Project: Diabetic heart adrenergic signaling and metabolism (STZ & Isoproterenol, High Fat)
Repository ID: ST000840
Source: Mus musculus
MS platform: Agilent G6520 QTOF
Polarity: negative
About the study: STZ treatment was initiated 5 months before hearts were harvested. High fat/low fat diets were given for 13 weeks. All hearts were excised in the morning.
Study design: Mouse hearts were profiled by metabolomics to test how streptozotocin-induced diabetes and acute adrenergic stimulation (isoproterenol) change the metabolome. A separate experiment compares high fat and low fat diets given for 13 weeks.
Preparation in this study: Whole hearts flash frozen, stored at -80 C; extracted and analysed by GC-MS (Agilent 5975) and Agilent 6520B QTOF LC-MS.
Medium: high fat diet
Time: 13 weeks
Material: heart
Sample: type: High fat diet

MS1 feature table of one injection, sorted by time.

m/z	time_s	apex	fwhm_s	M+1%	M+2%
797.010	542	1.5e3	14	-	-
173.106	542	1.4e3	13	-	-
546.989	542	8.8e2	13	-	-
177.027	542	8.7e2	15	-	-
554.118	543	2.1e3	59	-	-
223.062	543	1.6e3	26	-	-
74.019	543	1.2e3	26	-	-
749.495	544	2.6e3	26	-	-
558.965	544	2.0e3	16	-	-
560.965	544	8.5e2	11	-	-
1086.998	545	4.7e3	11	28	45
1108.981	545	3.3e3	9	28	50
205.999	545	3.0e3	53	-	-
670.000	545	2.0e3	16	-	-
310.980	545	2.0e3	16	-	-
292.970	545	1.7e3	17	-	-
457.975	545	1.3e3	13	-	-
830.969	545	1.1e3	15	-	-
885.515	545	9.5e2	19	-	-
961.988	546	4.7e3	9	29	38
834.491	546	1.8e3	61	-	-
292.973	546	1.7e3	14	-	-
469.079	546	1.1e3	43	-	-
1112.949	546	1.0e3	96	-	-
163.989	547	4.2e3	24	-	-
580.948	547	2.0e3	11	-	-
572.458	547	1.8e3	35	-	-
1104.558	547	1.4e3	18	73	45
429.107	547	1.3e3	25	-	-
117.050	547	1.2e3	8	-	-
983.967	548	4.6e3	12	23	33
1130.964	548	2.4e3	9	35	42
433.955	548	1.3e3	11	-	-
158.071	548	9.2e2	12	-	-
1005.954	548	3.8e3	9	25	39
1152.941	548	2.1e3	8	-	-
376.950	548	1.4e3	15	-	-
1154.942	548	1.2e3	6	-	-
852.947	548	1.2e3	10	-	-
874.936	548	9.5e2	7	-	-
567.969	548	8.9e2	9	-	-
151.992	549	4.6e3	12	-	-
733.019	549	4.3e3	10	22	26
622.932	549	3.7e3	11	18	64
880.012	549	1.5e3	11	-	-
916.919	549	1.2e3	10	-	-
727.943	549	1.2e3	9	-	-
229.958	549	1.0e3	14	-	-
328.946	550	4.6e3	16	-	-
461.019	550	3.3e3	12	-	-
477.936	550	3.2e3	13	-	-
769.923	550	2.7e3	9	-	-
790.977	550	2.1e3	11	-	-
771.921	550	1.7e3	9	-	-
501.010	550	1.5e3	9	-	-
918.916	550	1.1e3	7	-	-
1063.912	550	1.1e3	9	-	-
518.972	550	1.0e3	8	-	-
574.464	550	9.4e2	47	-	-
476.056	550	8.6e2	10	-	-
140.023	550	8.5e2	22	-	-
643.985	551	4.0e3	12	22	-
461.017	551	2.9e3	16	-	-
468.063	551	2.3e3	13	-	-
286.087	551	2.3e3	17	-	-
629.065	551	1.9e3	11	-	-
937.972	551	1.8e3	14	-	-
916.910	551	1.6e3	10	-	-
588.026	551	1.6e3	11	-	-
308.018	551	1.4e3	12	-	-
562.497	551	1.3e3	49	-	-
901.064	551	1.2e3	11	-	-
535.892	551	1.2e3	13	-	-
848.933	551	1.1e3	9	-	-
922.122	551	9.0e2	12	-	-
909.483	551	8.9e2	20	-	-
615.050	551	8.4e2	12	-	-
754.073	552	2.9e3	12	31	29
959.939	552	1.3e3	318	-	-
814.030	552	1.2e3	19	-	-
738.478	552	1.1e3	56	-	-
680.893	552	1.1e3	8	-	-
682.884	552	1.0e3	9	-	-
657.550	552	9.2e2	20	-	-
991.921	552	8.7e2	63	-	-
321.069	553	3.7e3	21	-	-
775.127	553	2.8e3	15	-	-
441.107	553	2.2e3	11	29	-
608.074	553	1.5e3	7	-	-
533.895	553	1.3e3	12	-	-
703.941	553	1.3e3	12	-	-
388.902	553	1.2e3	20	-	-
180.009	553	1.0e3	11	-	-
609.078	553	9.7e2	16	-	-
871.991	553	8.6e2	9	-	-
850.932	553	8.6e2	9	-	-
812.031	554	1.9e3	12	-	-
701.941	554	1.4e3	15	-	-
869.988	554	1.1e3	14	-	-
285.086	554	9.7e2	43	-	-
